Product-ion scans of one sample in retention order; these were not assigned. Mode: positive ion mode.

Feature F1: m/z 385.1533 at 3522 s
s, above 50% of base peak: 225.0320 / 227.0081 / 241.1120
m, 10-50%: 73.0741 / 148.9581 / 161.8440 / 166.9651 / 221.0370 / 223.1221 / 226.0050 / 239.0310 / 245.9541 / 298.9190 / 301.1720

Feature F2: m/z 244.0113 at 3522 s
s, above 50% of base peak: 115.0430 / 162.0100
m, 10-50%: 83.0420 / 97.0751 / 99.0890 / 111.0010 / 133.9361 / 217.8370
w, below 10%: 55.0130 / 72.9421 / 112.0570 / 113.9101 / 161.0531 / 218.1880

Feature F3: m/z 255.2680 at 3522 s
s, above 50% of base peak: 56.9600 / 68.9480
m, 10-50%: 54.9210 / 70.9770 / 83.0920 / 95.0990 / 97.0350 / 99.0141 / 108.9350 / 113.9451 / 142.1601 / 159.0300 / 211.0351 / 236.9430

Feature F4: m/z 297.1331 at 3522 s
s, above 50% of base peak: 227.0220
m, 10-50%: 54.9030 / 56.9720 / 73.0600 / 90.9771 / 225.0730 / 226.0440 / 229.0600 / 283.0260
w, below 10%: 69.0050 / 75.1090 / 81.0271 / 92.0570 / 92.9890

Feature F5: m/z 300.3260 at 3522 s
s, above 50% of base peak: 56.9591 / 282.1790 / 283.9470
m, 10-50%: 70.0091 / 70.9710 / 86.0561 / 109.0360 / 111.1070 / 139.0571 / 177.1080 / 181.0911 / 229.1210 / 247.2010 / 265.2531

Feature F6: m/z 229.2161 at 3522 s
s, above 50% of base peak: 100.0900
m, 10-50%: 54.9360 / 69.0441 / 108.0360 / 113.9850 / 115.0190
w, below 10%: 57.0070 / 83.0290 / 88.1130 / 95.0740 / 105.0150 / 122.9870 / 150.9940 / 200.9700

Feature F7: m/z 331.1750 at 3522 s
s, above 50% of base peak: 99.0210
m, 10-50%: 54.9840 / 228.7850 / 229.1190 / 270.9670
w, below 10%: 71.0420 / 73.0330 / 80.9980 / 92.0800 / 108.1140 / 176.8670 / 215.0910 / 241.2620 / 242.0820

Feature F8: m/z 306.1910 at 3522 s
s, above 50% of base peak: 99.0110
m, 10-50%: 57.0200 / 72.9750 / 89.1200 / 163.9660 / 232.0260
w, below 10%: 88.0931 / 108.0391 / 113.0320 / 125.0551 / 149.1220 / 164.9910 / 243.1101 / 270.1991

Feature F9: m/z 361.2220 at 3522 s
s, above 50% of base peak: 128.9590 / 162.9830 / 185.0350 / 343.3810
m, 10-50%: 69.9080 / 98.9690 / 105.0501 / 121.0320 / 163.8891 / 227.1530 / 232.2571 / 315.2530 / 319.0031 / 342.9830

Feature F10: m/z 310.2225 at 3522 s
s, above 50% of base peak: 101.0770
m, 10-50%: 56.9480 / 58.9300 / 59.9710
w, below 10%: 83.1070 / 88.0510 / 107.0070 / 112.0240 / 142.0710 / 148.9530 / 225.0310 / 265.0940 / 268.2301 / 275.2210

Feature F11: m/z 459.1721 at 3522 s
s, above 50% of base peak: 359.0110
m, 10-50%: 73.0171 / 91.0550 / 341.0291 / 429.1530
w, below 10%: 149.0030 / 166.9830 / 225.0880 / 325.0451 / 342.9280 / 343.2810 / 358.3730 / 445.1440

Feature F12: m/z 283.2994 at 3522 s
s, above 50% of base peak: 142.0771 / 143.0240
m, 10-50%: 54.9720 / 88.0411 / 89.0911
w, below 10%: 56.9150 / 68.9660 / 82.9831 / 96.9931 / 109.0230 / 122.9200 / 252.1990 / 256.1470 / 270.0910

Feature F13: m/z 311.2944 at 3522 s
s, above 50% of base peak: 221.0780 / 238.9790
m, 10-50%: 90.9980 / 225.0710
w, below 10%: 56.9841 / 73.0360 / 223.1191 / 226.9950

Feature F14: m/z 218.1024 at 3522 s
s, above 50% of base peak: 100.0431 / 156.0330
m, 10-50%: 44.9240 / 83.0500 / 84.1121 / 101.0910 / 111.0741 / 112.0331 / 155.0190 / 174.0690
w, below 10%: 55.0591 / 56.0580 / 128.9810 / 200.0531

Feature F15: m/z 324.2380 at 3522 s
s, above 50% of base peak: 58.9630 / 101.0641 / 239.9920
m, 10-50%: 56.9860 / 86.9690 / 99.0041 / 108.8570 / 113.0581 / 113.9360 / 172.8791 / 183.1270 / 194.9360 / 218.9110 / 278.0201

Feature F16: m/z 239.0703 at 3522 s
s, above 50% of base peak: 222.0630
m, 10-50%: 45.9611 / 56.9670 / 58.8940 / 73.0440 / 73.9850 / 91.0740 / 104.9630 / 116.9940 / 124.0441 / 151.9470 / 155.9420 / 158.0340 / 223.0960

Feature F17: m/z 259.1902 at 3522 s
s, above 50% of base peak: 113.0670
m, 10-50%: 57.0201 / 94.9750 / 111.0771 / 216.0341
w, below 10%: 68.9880 / 82.9790 / 83.9260 / 99.9991 / 112.0011 / 136.1560 / 137.0731 / 181.1140 / 199.9401

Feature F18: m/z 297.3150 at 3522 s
s, above 50% of base peak: 226.9690 / 228.0190
m, 10-50%: 54.9050 / 56.9110 / 73.0120 / 81.9390 / 83.1180 / 91.0820 / 92.9700 / 182.0971 / 197.0240 / 226.0520 / 229.9830 / 284.0871

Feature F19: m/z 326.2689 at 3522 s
s, above 50% of base peak: 98.9130
m, 10-50%: 152.9671 / 174.8730 / 233.0490 / 250.9530
w, below 10%: 59.0171 / 67.0540 / 71.0010 / 95.0250 / 113.0021 / 152.0530 / 215.0031 / 229.0911 / 309.2561

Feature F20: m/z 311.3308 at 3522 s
s, above 50% of base peak: 222.0920 / 239.1980 / 240.1230
m, 10-50%: 73.0260 / 90.9470 / 221.1080 / 224.7551 / 226.0460 / 227.9330
w, below 10%: 68.9980 / 73.9460 / 91.9200 / 225.1530 / 295.0640

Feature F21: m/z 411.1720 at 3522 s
s, above 50% of base peak: 327.0310
m, 10-50%: 228.7731 / 230.8310 / 231.1460 / 273.0170 / 351.1691 / 369.0511 / 369.3950 / 383.1500
w, below 10%: 100.1380 / 238.8461 / 243.1280 / 307.2710 / 352.2910

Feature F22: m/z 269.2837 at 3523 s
s, above 50% of base peak: 56.9740 / 99.0181 / 99.9890
m, 10-50%: 55.9761 / 70.9970 / 88.0630 / 97.0990 / 98.0531 / 103.0770 / 109.1120 / 125.1500 / 158.1570 / 228.2261 / 242.0261

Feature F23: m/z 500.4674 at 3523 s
s, above 50% of base peak: 73.9790
m, 10-50%: 72.0190 / 103.0251 / 110.1490 / 202.8670 / 247.0460 / 271.8780 / 341.0790 / 380.7150 / 421.1631 / 422.1760 / 438.1161 / 438.8100 / 447.1140

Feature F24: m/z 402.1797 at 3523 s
s, above 50% of base peak: 99.1001 / 222.0720 / 225.0860 / 225.9821 / 239.0980 / 240.0300 / 295.9190
m, 10-50%: 149.0311 / 167.0000 / 221.1001 / 295.1150 / 296.2321 / 300.0131 / 314.0640

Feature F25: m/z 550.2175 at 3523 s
s, above 50% of base peak: 222.0860 / 223.1001 / 239.0040 / 240.0350 / 240.9760 / 241.9921 / 372.0850
m, 10-50%: 149.0080 / 221.0160 / 224.9220 / 226.0260 / 227.8380 / 298.0890 / 299.9400

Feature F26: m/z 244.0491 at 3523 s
s, above 50% of base peak: 54.9551 / 83.0981 / 159.9890
m, 10-50%: 73.0510 / 84.9440 / 112.0360 / 215.9570 / 226.0811
w, below 10%: 56.9720 / 57.9711 / 69.0190 / 96.9690 / 130.0170 / 157.9030

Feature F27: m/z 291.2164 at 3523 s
s, above 50% of base peak: 56.9540 / 121.0470 / 134.9991
m, 10-50%: 71.0041 / 81.0651 / 94.9650 / 101.0331 / 137.1050 / 189.0831 / 196.9901 / 217.2151 / 218.9630 / 235.0451 / 246.9951

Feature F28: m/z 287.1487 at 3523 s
s, above 50% of base peak: 68.9920 / 99.0460
m, 10-50%: 55.0000 / 57.0150 / 62.9550 / 70.9830 / 95.1051 / 124.9591 / 161.0000 / 161.9311 / 162.9600 / 176.9661 / 213.0580 / 269.0871

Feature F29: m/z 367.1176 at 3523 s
s, above 50% of base peak: 57.0391 / 85.0210 / 225.9770 / 243.9360
m, 10-50%: 68.9311 / 83.0350 / 94.9660 / 99.0620 / 117.0470 / 189.1781 / 293.1041 / 307.1280 / 313.1620 / 349.3100

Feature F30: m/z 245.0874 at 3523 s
s, above 50% of base peak: 144.9730 / 160.9780 / 162.9850 / 216.9800
m, 10-50%: 54.9570 / 56.9890 / 83.1100 / 84.0910 / 99.0610 / 105.0170 / 203.9910 / 218.8920 / 222.0100 / 227.1300

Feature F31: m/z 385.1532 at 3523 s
s, above 50% of base peak: 111.1040 / 129.0060 / 147.0361
m, 10-50%: 57.0131 / 71.0120 / 91.0441 / 100.9920 / 223.0541 / 227.0730 / 228.0710 / 285.0420 / 354.9510
w, below 10%: 72.8861 / 241.0850

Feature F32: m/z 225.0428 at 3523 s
s, above 50% of base peak: 54.9901 / 83.1111
m, 10-50%: 72.9020
w, below 10%: 56.9761 / 68.9790 / 84.9990 / 94.9931 / 100.0981 / 107.1450 / 109.0830 / 121.0770 / 123.0780 / 208.8050 / 209.1580

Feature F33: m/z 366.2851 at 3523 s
s, above 50% of base peak: 101.0400
m, 10-50%: 96.9970 / 99.1051 / 114.9790 / 157.0760 / 160.1820 / 173.0750 / 202.1731 / 221.9960 / 247.1480 / 254.8971 / 293.7830 / 348.9541
w, below 10%: 88.0660

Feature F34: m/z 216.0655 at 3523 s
s, above 50% of base peak: 88.1030 / 123.0871 / 188.0900
m, 10-50%: 54.9700 / 83.0820 / 95.0280 / 101.0540 / 113.9910 / 121.0690 / 122.0020 / 129.0500 / 134.0160 / 159.9320 / 198.1260

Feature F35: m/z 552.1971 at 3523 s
s, above 50% of base peak: 221.0970 / 223.1060 / 239.0880 / 241.0090
m, 10-50%: 167.0560 / 222.0540 / 224.9390 / 226.9750 / 240.0910 / 295.1660 / 297.1470 / 299.0560 / 300.8520 / 370.9760

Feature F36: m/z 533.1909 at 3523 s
s, above 50% of base peak: 166.9791 / 221.0940 / 225.0840 / 239.0280 / 241.0961 / 301.0510
m, 10-50%: 90.9410 / 148.9880 / 168.8760 / 222.0590 / 222.8701 / 226.9990 / 240.1100 / 299.0890

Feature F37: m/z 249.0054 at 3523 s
s, above 50% of base peak: 56.9400 / 118.0640 / 161.0430 / 193.0820
m, 10-50%: 59.0260 / 86.0210 / 109.0130 / 123.0830 / 133.1110 / 137.0890 / 177.0281 / 189.1640 / 203.0400 / 231.1851

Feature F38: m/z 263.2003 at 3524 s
s, above 50% of base peak: 81.1060 / 93.0461 / 109.0720 / 133.0841 / 163.0040 / 175.1021 / 203.1231 / 216.8801 / 245.0761
m, 10-50%: 54.9740 / 67.0321 / 121.0030 / 160.9431 / 217.9630

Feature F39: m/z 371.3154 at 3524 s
s, above 50% of base peak: 72.9851 / 91.0291 / 286.9081
m, 10-50%: 74.9560 / 111.0490 / 112.0940 / 129.0480 / 149.9570 / 270.9920 / 285.0100 / 301.0550 / 302.7940 / 355.0730 / 357.0890

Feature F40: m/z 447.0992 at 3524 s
s, above 50% of base peak: 149.0401 / 360.9800
m, 10-50%: 56.9951 / 72.9670 / 85.1151 / 91.0850 / 99.0650 / 166.9800 / 343.0730 / 358.9760 / 360.0750
w, below 10%: 150.9290 / 224.9800 / 430.9760

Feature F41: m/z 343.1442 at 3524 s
s, above 50% of base peak: 72.9661 / 90.9990 / 105.0201 / 162.9960
m, 10-50%: 70.9231 / 73.9730 / 74.9410 / 92.1240 / 142.9860 / 201.9860 / 261.2510 / 267.0361 / 285.3060 / 326.8660

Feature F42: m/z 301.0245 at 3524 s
s, above 50% of base peak: 112.9341 / 126.0950 / 216.0820 / 242.0690
m, 10-50%: 108.9430 / 131.1201 / 211.0250 / 213.2351 / 214.7880 / 215.2171 / 255.0000 / 259.0691 / 259.8670 / 283.0150

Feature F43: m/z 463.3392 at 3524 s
s, above 50% of base peak: 362.0670
m, 10-50%: 72.9960 / 91.0440 / 335.0660 / 343.1060 / 343.8760 / 359.9640 / 360.9970 / 361.3100 / 431.8060 / 432.2120 / 448.1960
w, below 10%: 166.9951 / 169.1010

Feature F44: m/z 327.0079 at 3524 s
s, above 50% of base peak: 220.9610 / 239.1120
m, 10-50%: 98.9760 / 225.1261
w, below 10%: 56.9341 / 73.0850 / 91.0200 / 172.0420 / 227.0560 / 234.0910 / 237.9951 / 251.1470 / 252.1601 / 293.2271

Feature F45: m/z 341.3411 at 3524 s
s, above 50% of base peak: 72.9451 / 99.0690
m, 10-50%: 91.0890 / 324.8900
w, below 10%: 56.9530 / 70.9980 / 80.9911 / 85.0581 / 95.0720 / 192.9580 / 269.1680 / 283.0701 / 295.1801 / 323.0580

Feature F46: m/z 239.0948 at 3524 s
s, above 50% of base peak: 73.0340 / 73.9241 / 92.0421 / 103.0110 / 222.1411
m, 10-50%: 58.9861 / 71.0301 / 90.9990 / 98.9180 / 105.1331 / 151.9491 / 155.9950 / 158.0831 / 184.0960

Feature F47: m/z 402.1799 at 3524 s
s, above 50% of base peak: 71.0210 / 148.9820 / 222.9551 / 225.9550 / 226.8270 / 227.9520 / 298.1070
m, 10-50%: 221.1250 / 224.0420 / 225.0731 / 240.0030 / 241.1461 / 299.9810 / 301.9570

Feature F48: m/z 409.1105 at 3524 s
s, above 50% of base peak: 229.2120 / 271.0041
m, 10-50%: 228.9060 / 289.0040 / 349.1130
w, below 10%: 56.9780 / 68.9910 / 166.8821 / 210.8510 / 335.0460 / 363.2001 / 367.3390 / 380.8560 / 391.2580

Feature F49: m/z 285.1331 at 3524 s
s, above 50% of base peak: 99.0210 / 141.9930 / 143.0581 / 144.0790 / 160.0100
m, 10-50%: 57.0160 / 88.0420 / 111.9611 / 169.8951 / 215.8040 / 216.1390 / 244.0470 / 269.0050 / 270.9780

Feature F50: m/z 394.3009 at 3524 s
s, above 50% of base peak: 109.1211 / 120.1011 / 151.0050 / 166.1360 / 177.2191 / 189.1041 / 336.8961 / 376.2480
m, 10-50%: 55.0080 / 202.1360 / 252.0070 / 283.8690 / 349.1440 / 355.8150

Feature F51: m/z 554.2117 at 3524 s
s, above 50% of base peak: 223.0141 / 240.1501 / 240.9791 / 355.0100 / 373.0200
m, 10-50%: 220.8760 / 221.2130 / 222.0890 / 225.0030 / 227.1110 / 229.1380 / 238.9091 / 243.0040 / 370.9661

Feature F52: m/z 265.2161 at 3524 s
s, above 50% of base peak: 56.9040 / 68.9360 / 95.0850 / 97.0310 / 109.0700 / 149.0181 / 162.9890 / 247.1120
m, 10-50%: 54.9010 / 59.0000 / 119.0980 / 130.9210 / 159.0180 / 220.1661

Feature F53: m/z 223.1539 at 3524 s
s, above 50% of base peak: 148.9310
m, 10-50%: 72.9370 / 75.0100 / 91.0650 / 93.0560
w, below 10%: 56.9881 / 74.0130 / 92.0330 / 94.9910 / 120.8521 / 167.1110 / 176.9250 / 205.0550 / 208.9930

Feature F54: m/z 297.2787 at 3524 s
s, above 50% of base peak: 226.9691
m, 10-50%: 54.9590 / 56.9900 / 68.9550 / 73.0780 / 81.0731 / 91.0780 / 225.0220 / 225.9530 / 228.9731 / 282.9520
w, below 10%: 82.9840 / 93.0361 / 99.0820

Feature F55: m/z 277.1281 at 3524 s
s, above 50% of base peak: 157.0630 / 235.1501
m, 10-50%: 56.9450 / 98.9890 / 123.0831 / 132.9611 / 159.0320 / 170.9950 / 176.9691 / 203.0490 / 217.1721 / 218.9070 / 221.2090 / 277.1320

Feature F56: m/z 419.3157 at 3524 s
s, above 50% of base peak: 171.0500 / 172.1671
m, 10-50%: 56.9450 / 71.0160 / 148.9130 / 295.3190
w, below 10%: 92.9450 / 150.1201 / 250.9390 / 267.0880 / 313.3820 / 321.1010 / 383.0580 / 403.2800

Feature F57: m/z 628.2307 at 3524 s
s, above 50% of base peak: 221.0880 / 222.9231 / 226.9821 / 241.2100 / 300.2151
m, 10-50%: 148.9780 / 225.0181 / 239.0610 / 240.0620 / 240.8820 / 284.9210 / 296.8760 / 356.9510 / 371.0970

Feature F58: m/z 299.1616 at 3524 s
s, above 50% of base peak: 57.0540 / 281.0150 / 283.0460
m, 10-50%: 54.9320 / 72.9350 / 81.0941 / 83.0210 / 95.0970 / 109.1311 / 123.0580 / 227.1280 / 229.0611 / 267.0110 / 285.1870

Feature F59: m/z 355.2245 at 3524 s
s, above 50% of base peak: 73.0151 / 91.0851 / 285.0341
m, 10-50%: 269.1060
w, below 10%: 57.0010 / 74.9850 / 80.9430 / 83.0870 / 84.9900 / 87.0570 / 94.9730 / 268.7570 / 337.1010 / 339.1260

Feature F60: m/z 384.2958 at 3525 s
s, above 50% of base peak: 58.9350 / 366.0891
m, 10-50%: 112.8390 / 116.9820 / 175.0700 / 196.1540 / 212.9711 / 245.0710 / 262.9350 / 279.0660 / 304.7230 / 328.1360 / 331.2340 / 348.4201

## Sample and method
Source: Homo sapiens
Instrument: Orbitrap Eclipse
Preparation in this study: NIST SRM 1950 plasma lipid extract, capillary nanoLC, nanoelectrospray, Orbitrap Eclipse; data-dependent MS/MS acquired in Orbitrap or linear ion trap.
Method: MS/MS in quadrupole linear ion trap
Material: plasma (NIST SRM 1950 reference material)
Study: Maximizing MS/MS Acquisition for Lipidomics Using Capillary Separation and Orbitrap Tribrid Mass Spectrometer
